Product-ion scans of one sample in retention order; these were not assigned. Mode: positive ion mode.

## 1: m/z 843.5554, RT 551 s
81.030 5
87.043 15
117.088 4
200.121 4
820.558 8
821.053 7
841.079 36
841.579 48
841.924 6
843.557 100

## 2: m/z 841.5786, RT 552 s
81.028 9
87.043 47
117.090 11
229.142 8
821.057 21
821.557 16
838.606 22
839.116 19
839.593 21
841.577 100

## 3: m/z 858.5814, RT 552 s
117.089 47
175.134 49
244.165 41
273.187 33
505.335 32
563.378 43
621.418 39
679.459 34
737.503 40
858.576 100

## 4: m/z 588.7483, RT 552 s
117.090 85
186.125 81
244.169 47
247.830 70
248.163 59
273.185 83
447.290 90
467.307 54
505.335 50
563.374 100

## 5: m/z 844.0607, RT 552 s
87.043 20
820.553 10
821.051 7
841.081 36
841.231 5
841.580 33
841.918 4
842.084 19
842.246 5
844.060 100

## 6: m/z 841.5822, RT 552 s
87.043 58
175.132 13
203.129 13
820.552 31
821.060 24
821.555 13
838.602 15
839.097 27
839.583 21
841.581 100

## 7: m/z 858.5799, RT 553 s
99.079 28
117.090 45
175.131 32
215.145 27
233.173 30
273.186 31
563.379 27
621.420 32
679.459 28
858.579 100

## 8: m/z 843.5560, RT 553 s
87.042 16
229.139 4
820.554 6
821.052 5
839.591 4
841.078 38
841.232 4
841.582 45
841.912 6
843.558 100

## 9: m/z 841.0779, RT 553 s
81.029 10
87.042 74
117.091 10
200.119 10
203.129 15
820.549 29
821.057 32
838.600 29
839.102 38
841.085 100

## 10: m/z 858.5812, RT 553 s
117.089 44
175.132 32
215.145 28
273.187 24
447.291 24
505.331 21
563.377 21
621.416 28
679.461 31
858.582 100

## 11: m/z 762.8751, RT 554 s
87.042 24
117.089 28
175.135 26
233.174 21
438.283 28
467.309 27
505.345 28
621.419 25
737.505 36
762.873 100

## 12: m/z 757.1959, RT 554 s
87.043 51
99.078 51
117.090 100
157.120 60
175.131 94
233.172 60
267.176 62
447.298 48
467.312 55
496.333 56

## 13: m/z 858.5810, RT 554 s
117.090 26
157.119 24
175.131 29
273.189 30
302.206 25
447.293 28
621.416 29
679.458 32
856.103 29
858.582 100

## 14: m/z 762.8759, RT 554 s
87.042 46
117.089 60
175.129 48
438.284 35
496.330 43
505.334 39
737.503 42
760.547 48
761.231 35
762.868 100

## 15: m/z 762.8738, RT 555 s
99.080 30
101.069 74
117.090 31
157.122 31
175.133 46
409.272 29
438.282 40
496.338 29
737.512 39
762.879 100

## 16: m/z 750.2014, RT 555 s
99.080 37
101.096 21
108.085 28
117.090 100
137.106 39
157.125 21
166.129 28
175.131 54
215.147 25
233.175 44

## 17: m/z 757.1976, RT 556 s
87.042 45
99.079 69
115.074 37
117.090 100
157.120 65
175.130 52
186.127 51
233.175 46
467.306 45
737.507 37

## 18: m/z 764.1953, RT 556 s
81.029 9
99.079 16
117.090 13
157.123 12
206.139 18
737.500 12
760.536 9
761.853 9
762.519 59
764.189 100

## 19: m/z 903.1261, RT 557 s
175.133 4
505.338 3
587.550 5
621.419 3
899.635 7
900.144 25
900.647 22
901.149 14
901.619 15
903.127 100

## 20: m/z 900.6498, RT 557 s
117.091 24
175.130 16
233.175 24
447.291 18
505.340 21
587.552 16
621.407 17
898.674 24
899.125 19
900.650 100

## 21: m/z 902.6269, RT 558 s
117.090 3
175.132 2
302.207 3
795.544 2
899.134 3
899.634 5
899.952 3
900.144 22
900.652 23
902.625 100

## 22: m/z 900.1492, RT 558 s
115.074 13
117.090 22
175.132 20
447.290 15
505.334 20
563.375 16
621.422 16
737.501 14
897.667 23
900.149 100

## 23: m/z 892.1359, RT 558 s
99.079 51
117.090 100
175.131 71
186.123 55
244.166 51
273.188 46
331.224 33
505.339 46
679.458 37
889.663 40

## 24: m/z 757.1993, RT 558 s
87.043 55
99.078 57
117.091 100
157.121 45
175.131 64
409.269 46
438.291 48
467.307 50
496.326 50
563.376 45

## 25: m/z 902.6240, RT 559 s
117.091 2
563.376 3
621.415 2
679.458 3
795.552 2
899.135 2
899.647 4
900.148 15
900.651 23
902.626 100

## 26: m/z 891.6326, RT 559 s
99.079 35
115.074 49
117.089 100
175.131 89
186.121 43
233.175 46
244.166 46
505.340 35
563.376 49
737.499 40

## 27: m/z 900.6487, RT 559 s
117.088 21
233.176 15
505.331 18
563.374 15
621.422 16
679.464 21
737.504 25
795.550 19
897.669 18
900.651 100

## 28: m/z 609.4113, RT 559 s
117.092 8
186.124 8
215.141 6
302.207 5
371.234 5
409.249 5
447.299 5
505.331 5
563.373 5
609.414 100

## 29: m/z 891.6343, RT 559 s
115.075 36
117.090 100
175.132 65
186.124 40
215.146 45
233.174 42
244.165 51
273.185 71
302.208 57
888.101 35

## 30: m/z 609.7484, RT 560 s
81.029 4
117.090 4
175.135 3
186.120 6
215.144 6
247.833 3
380.245 4
447.298 4
563.379 3
609.750 100

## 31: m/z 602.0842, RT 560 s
99.078 47
117.092 100
175.134 47
186.128 43
233.167 43
247.830 78
302.202 54
380.243 60
438.286 64
447.294 60

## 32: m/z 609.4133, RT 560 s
81.029 4
117.091 7
186.121 4
215.145 5
233.178 4
247.830 5
409.269 5
438.286 3
505.333 5
609.412 100

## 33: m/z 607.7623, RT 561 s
81.029 65
117.089 100
175.130 47
186.124 80
215.144 64
247.830 90
305.875 65
409.274 70
505.343 65
605.402 61

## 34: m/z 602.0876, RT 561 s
99.080 46
117.090 100
175.134 58
186.126 41
215.145 49
247.832 66
380.246 46
389.253 38
409.270 47
505.338 41

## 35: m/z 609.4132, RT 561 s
81.030 4
99.079 4
117.089 5
215.145 4
247.832 6
267.176 6
305.874 4
438.282 4
447.298 4
609.414 100

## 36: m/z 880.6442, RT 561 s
87.043 37
99.079 43
101.095 38
115.074 32
117.090 94
157.120 38
175.132 100
233.175 74
291.216 32
349.260 44

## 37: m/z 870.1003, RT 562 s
87.042 59
175.133 12
692.657 11
849.575 23
850.077 27
850.580 14
867.615 25
868.114 10
868.585 10
870.101 100

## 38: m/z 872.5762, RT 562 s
87.043 14
117.089 3
203.130 3
710.667 7
849.573 7
850.077 6
869.998 3
870.104 36
870.604 28
872.577 100

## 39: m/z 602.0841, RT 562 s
81.029 56
117.091 100
157.103 57
175.132 55
186.122 79
215.144 59
247.829 89
267.179 75
389.249 71
447.293 89

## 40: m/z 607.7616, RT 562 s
99.080 49
117.092 79
175.133 59
186.125 72
215.143 52
247.826 62
267.178 100
389.251 71
438.291 59
563.374 60

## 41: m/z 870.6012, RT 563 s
87.042 56
117.091 12
175.133 10
203.125 9
849.571 15
850.078 23
867.617 24
868.123 21
868.624 12
870.603 100

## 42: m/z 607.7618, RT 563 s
81.029 63
186.122 100
215.146 64
244.167 66
247.834 81
267.179 97
389.252 54
447.291 90
467.307 62
505.335 84

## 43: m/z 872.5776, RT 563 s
87.043 18
175.129 5
203.127 5
229.141 4
710.675 6
849.578 10
850.080 7
870.100 32
870.603 29
872.581 100

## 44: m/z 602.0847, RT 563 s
99.081 86
117.089 82
175.134 100
186.124 78
215.144 57
247.831 67
267.177 81
409.267 75
447.295 90
599.404 58

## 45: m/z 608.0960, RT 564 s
81.028 65
117.090 48
175.135 67
186.124 65
215.146 72
247.827 100
248.165 51
267.178 59
273.184 66
389.247 51

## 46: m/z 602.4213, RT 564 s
81.030 65
117.090 100
175.132 79
215.147 56
247.827 55
380.243 45
389.249 73
409.266 55
447.294 82
505.330 74

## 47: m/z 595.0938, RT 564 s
87.044 63
108.084 57
115.072 48
117.090 64
137.106 47
175.131 100
186.125 61
215.154 75
233.172 49
310.310 69

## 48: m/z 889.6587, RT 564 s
117.090 67
175.132 63
244.165 43
273.187 49
389.254 45
621.418 45
679.463 52
795.543 44
887.603 100
888.107 83

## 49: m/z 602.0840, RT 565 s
117.090 93
175.133 64
186.120 84
215.145 56
247.829 100
267.178 60
302.207 47
331.217 48
409.263 55
599.732 48

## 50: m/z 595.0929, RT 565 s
99.079 41
108.086 100
117.089 85
137.103 63
175.131 62
186.123 37
215.148 57
233.172 45
310.308 69
447.296 60

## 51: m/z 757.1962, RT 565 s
99.080 59
117.090 100
175.133 97
233.174 79
389.255 59
438.289 61
496.333 67
505.332 75
525.352 66
679.454 58

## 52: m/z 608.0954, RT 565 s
81.031 79
117.088 56
186.124 72
244.165 80
267.179 63
380.260 57
447.296 100
467.308 59
505.327 53
563.382 99

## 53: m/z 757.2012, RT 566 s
99.080 94
117.089 79
157.123 63
175.132 66
438.290 80
447.294 84
467.308 100
496.331 64
679.457 64
737.503 76

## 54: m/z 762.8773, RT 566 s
101.070 100
117.091 53
438.785 44
505.338 41
554.373 41
621.417 39
679.466 57
737.502 67
738.501 51
762.871 88

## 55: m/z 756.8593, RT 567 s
99.079 93
117.089 73
175.132 53
233.174 62
389.250 73
447.293 100
496.330 70
505.332 65
621.420 57
737.497 60

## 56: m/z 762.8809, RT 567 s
101.068 69
117.091 26
233.174 23
389.257 31
467.306 30
496.327 32
621.415 29
679.462 24
737.498 28
762.876 100

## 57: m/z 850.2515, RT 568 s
223.066 30
225.039 44
285.010 66
299.062 75
355.070 100
356.069 32
359.028 34
371.100 96
445.119 64
846.634 29

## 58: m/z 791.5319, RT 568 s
117.089 7
157.122 17
235.161 9
747.510 8
768.539 7
787.549 8
788.038 7
789.056 24
789.560 14
791.534 100

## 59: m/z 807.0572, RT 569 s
117.090 6
157.117 7
233.173 11
803.595 12
804.078 20
804.576 14
804.635 6
805.068 10
805.538 12
807.059 100

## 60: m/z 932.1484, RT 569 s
87.043 4
389.251 4
505.338 4
795.543 4
928.657 6
929.163 20
929.671 22
930.172 13
930.643 29
932.148 100

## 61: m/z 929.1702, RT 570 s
117.089 32
389.247 21
563.375 17
621.417 22
679.461 12
795.544 12
844.056 15
926.698 15
927.664 18
929.170 100

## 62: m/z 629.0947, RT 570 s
81.029 10
117.091 9
175.129 4
186.126 6
215.151 5
267.176 10
389.252 5
409.273 7
505.337 6
629.094 100

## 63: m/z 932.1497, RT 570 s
117.090 4
563.375 3
737.505 3
928.158 4
928.680 3
929.171 19
929.674 18
930.173 12
930.637 23
932.148 100

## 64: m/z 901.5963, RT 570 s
87.042 13
117.090 4
203.128 4
878.601 5
879.091 7
879.596 4
899.119 34
899.275 4
899.624 30
901.602 100

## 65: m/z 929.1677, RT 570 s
117.090 18
175.133 13
447.301 13
505.338 13
621.416 12
679.463 16
680.456 12
737.505 26
926.700 14
929.166 100

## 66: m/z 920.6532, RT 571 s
117.091 100
175.133 59
186.125 48
215.144 46
244.166 41
273.185 34
447.294 37
916.622 96
917.122 80
917.621 52

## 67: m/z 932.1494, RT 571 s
175.133 3
505.330 2
737.507 2
795.539 3
928.663 3
929.168 20
929.670 24
930.167 13
930.641 19
932.148 100

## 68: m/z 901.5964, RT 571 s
87.042 19
175.132 4
203.123 2
849.569 3
878.590 8
879.108 9
879.590 4
899.126 25
899.625 32
901.602 100

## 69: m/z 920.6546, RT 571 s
99.078 37
117.090 82
175.133 66
215.145 42
233.174 43
244.165 40
273.188 64
916.620 80
917.128 100
917.625 86

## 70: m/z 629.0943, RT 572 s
99.081 5
117.090 6
186.124 6
215.144 5
233.178 4
247.831 5
267.176 4
325.221 4
621.420 4
629.096 100

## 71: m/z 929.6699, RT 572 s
117.090 16
447.292 22
505.332 15
563.373 16
621.421 17
679.459 22
737.506 19
795.547 19
928.160 18
929.674 100

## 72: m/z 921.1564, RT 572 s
117.089 71
175.133 52
215.145 41
244.165 55
273.188 65
447.295 41
789.987 41
916.622 48
917.127 100
917.625 75

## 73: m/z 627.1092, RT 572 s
117.090 100
175.132 54
247.831 48
267.178 67
409.269 61
447.293 47
505.332 56
563.371 49
621.419 76
625.497 88

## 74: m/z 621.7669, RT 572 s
117.091 69
175.131 54
233.173 47
247.829 43
389.250 48
438.289 42
447.291 51
467.310 45
618.742 46
619.365 100

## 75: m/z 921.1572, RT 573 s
101.095 64
117.090 100
175.132 83
215.147 52
244.166 58
273.187 60
302.207 57
916.628 49
917.124 89
917.628 75

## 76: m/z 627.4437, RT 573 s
117.089 90
175.132 73
186.123 87
215.147 57
247.829 88
305.870 67
429.284 56
447.292 100
621.421 69
625.492 75

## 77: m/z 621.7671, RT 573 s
81.029 48
117.091 100
175.130 69
267.176 53
447.293 68
505.331 52
618.738 98
619.081 66
619.369 81
619.426 91

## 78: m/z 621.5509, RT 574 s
99.098 56
117.112 90
175.163 62
247.874 57
273.236 55
389.323 78
409.344 61
447.379 91
619.197 92
619.481 100

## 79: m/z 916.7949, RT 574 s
99.098 26
117.112 45
175.166 33
302.264 22
505.430 24
679.592 27
737.641 22
795.698 22
914.812 22
916.800 100

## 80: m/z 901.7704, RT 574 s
87.059 14
99.096 4
175.167 4
417.324 4
878.767 10
879.268 6
879.769 6
899.292 23
899.800 30
901.773 100

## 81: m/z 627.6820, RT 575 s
117.135 90
186.194 68
244.257 76
247.925 100
248.257 66
267.278 71
305.990 72
447.462 56
621.660 74
625.740 70

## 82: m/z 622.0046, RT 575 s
81.061 75
117.135 81
186.195 83
244.260 68
247.923 66
380.394 65
389.399 69
447.464 94
618.979 100
619.609 88

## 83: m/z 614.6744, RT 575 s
87.076 38
108.127 54
115.119 44
117.135 100
137.158 39
175.198 64
195.219 35
195.879 43
215.234 37
233.262 49

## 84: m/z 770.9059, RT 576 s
115.117 27
117.133 54
572.771 26
574.773 21
590.774 65
591.767 31
752.885 100
753.887 48
754.883 20
769.123 20

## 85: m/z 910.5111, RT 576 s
87.076 30
99.115 35
108.126 40
115.118 30
117.133 100
137.159 27
157.182 54
175.199 91
233.265 71
291.327 40

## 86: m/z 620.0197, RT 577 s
117.135 100
186.195 51
247.923 66
267.279 47
380.394 46
389.402 62
409.424 50
438.454 46
447.461 59
505.527 48

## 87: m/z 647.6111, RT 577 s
337.231 100
338.235 12
647.617 25

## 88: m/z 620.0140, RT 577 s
99.118 88
117.134 100
215.229 58
247.923 81
267.279 63
380.391 68
389.397 61
409.425 75
438.452 69
505.527 57

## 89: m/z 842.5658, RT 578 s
157.179 11
175.200 9
380.388 10
438.454 10
795.847 11
838.942 10
840.248 24
840.579 50
840.915 53
842.574 100

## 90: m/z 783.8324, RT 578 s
87.077 29
99.114 13
197.191 16
764.809 13
779.858 16
780.849 15
781.495 17
781.841 57
782.188 49
783.830 100

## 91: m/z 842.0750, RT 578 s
87.060 10
99.097 6
337.167 7
467.407 6
525.450 7
583.501 11
839.726 6
840.097 17
840.426 32
842.078 100

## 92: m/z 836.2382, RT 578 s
117.111 21
175.164 30
305.927 19
389.322 20
467.398 26
525.448 20
554.481 20
795.696 23
833.770 21
836.239 100

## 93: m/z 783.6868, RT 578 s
87.058 21
99.099 11
117.111 8
233.221 8
766.635 11
779.678 7
781.349 18
781.692 15
782.027 15
783.679 100

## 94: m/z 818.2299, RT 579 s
99.100 38
157.154 28
215.206 25
764.667 47
814.693 60
815.196 100
815.719 100
816.219 69
816.723 40
818.228 57

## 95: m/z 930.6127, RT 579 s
447.290 16
505.334 20
563.377 22
621.418 24
679.457 26
737.503 19
795.546 16
928.141 24
928.648 23
930.624 100

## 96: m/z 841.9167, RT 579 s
115.075 6
117.092 6
409.265 6
496.326 6
525.349 7
621.419 6
839.632 6
839.929 15
840.268 23
841.921 100

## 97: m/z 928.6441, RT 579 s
87.042 61
117.090 66
389.250 62
505.336 62
563.375 64
621.419 76
679.458 100
737.499 77
795.541 65
928.643 70

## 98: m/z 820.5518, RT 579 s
99.079 16
117.090 17
157.122 25
233.176 16
764.198 14
764.521 17
816.556 20
818.090 23
818.579 30
820.558 100

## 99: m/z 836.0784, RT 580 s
117.090 18
233.175 21
325.215 25
409.269 19
438.287 24
496.324 18
621.423 18
795.540 21
833.097 22
836.080 100

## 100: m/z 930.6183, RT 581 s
87.042 8
117.089 9
679.458 7
737.502 7
795.545 7
907.612 8
908.123 8
928.146 30
928.644 32
930.622 100

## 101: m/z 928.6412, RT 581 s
87.043 67
389.256 27
563.373 36
621.412 25
679.456 31
737.505 30
795.545 25
907.617 33
908.116 47
928.644 100

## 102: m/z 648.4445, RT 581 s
337.104 100
338.107 12
363.156 5
648.443 43

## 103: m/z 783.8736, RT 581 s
81.031 9
87.044 13
117.089 15
447.294 9
525.349 17
781.187 15
781.546 19
781.883 18
782.219 26
783.870 100

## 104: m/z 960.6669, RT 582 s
117.089 2
175.135 2
680.475 2
793.598 2
956.226 2
957.177 5
957.678 9
958.190 18
958.690 23
960.667 100

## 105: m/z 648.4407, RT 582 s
175.133 6
215.145 4
337.103 100
338.108 14
646.923 5
648.441 75

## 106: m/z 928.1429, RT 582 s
87.042 49
563.372 18
621.417 26
679.459 21
907.610 37
908.117 44
908.609 25
925.664 23
926.170 26
928.142 100

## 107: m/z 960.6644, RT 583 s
337.102 2
563.373 3
621.415 3
737.505 2
795.552 2
957.185 5
957.685 5
958.187 23
958.689 16
960.668 100

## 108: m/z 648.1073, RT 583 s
117.089 9
157.121 5
215.147 7
337.104 83
338.108 11
447.292 4
505.332 5
563.371 5
646.454 6
648.107 100

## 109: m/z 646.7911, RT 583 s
99.077 9
101.098 7
117.089 13
157.121 8
233.174 10
337.103 100
363.152 7
389.252 8
447.293 12
505.334 12

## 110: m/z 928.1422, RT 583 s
87.042 45
175.131 17
563.373 14
737.503 13
907.613 31
908.126 22
908.620 25
925.664 13
926.163 16
928.139 100

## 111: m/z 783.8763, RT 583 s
87.042 18
175.134 12
389.253 7
438.286 8
467.312 7
781.200 8
781.540 19
781.887 28
782.227 22
783.872 100

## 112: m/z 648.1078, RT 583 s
117.089 5
175.133 5
186.125 5
215.147 5
244.165 5
273.186 6
337.105 46
338.108 8
646.454 5
648.106 100

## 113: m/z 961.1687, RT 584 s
117.090 3
563.379 3
621.420 3
737.510 3
957.685 5
958.190 13
958.695 13
959.197 9
959.661 26
961.170 100

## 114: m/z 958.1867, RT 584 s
117.090 26
505.338 29
563.370 26
621.415 39
679.457 32
737.508 36
795.548 31
853.589 35
955.706 26
958.190 100

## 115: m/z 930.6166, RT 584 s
87.041 10
117.087 4
203.125 3
621.413 4
907.617 8
908.122 9
908.614 4
928.146 22
928.647 37
930.621 100

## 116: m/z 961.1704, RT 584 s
117.091 3
679.454 3
795.540 3
957.177 3
957.677 3
958.192 18
958.694 19
959.192 11
959.661 17
961.170 100

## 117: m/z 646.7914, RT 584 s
117.090 43
175.130 23
186.122 22
267.177 23
273.192 20
305.874 23
337.102 100
447.292 20
505.333 26
563.369 35

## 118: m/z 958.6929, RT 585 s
117.089 17
175.133 15
505.331 24
563.377 23
621.421 21
679.460 28
737.505 19
853.588 20
957.192 17
958.689 100

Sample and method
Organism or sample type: Homo sapiens
Mass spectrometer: maXis
Run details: material: feces
Study: Danone fermentation study
Repository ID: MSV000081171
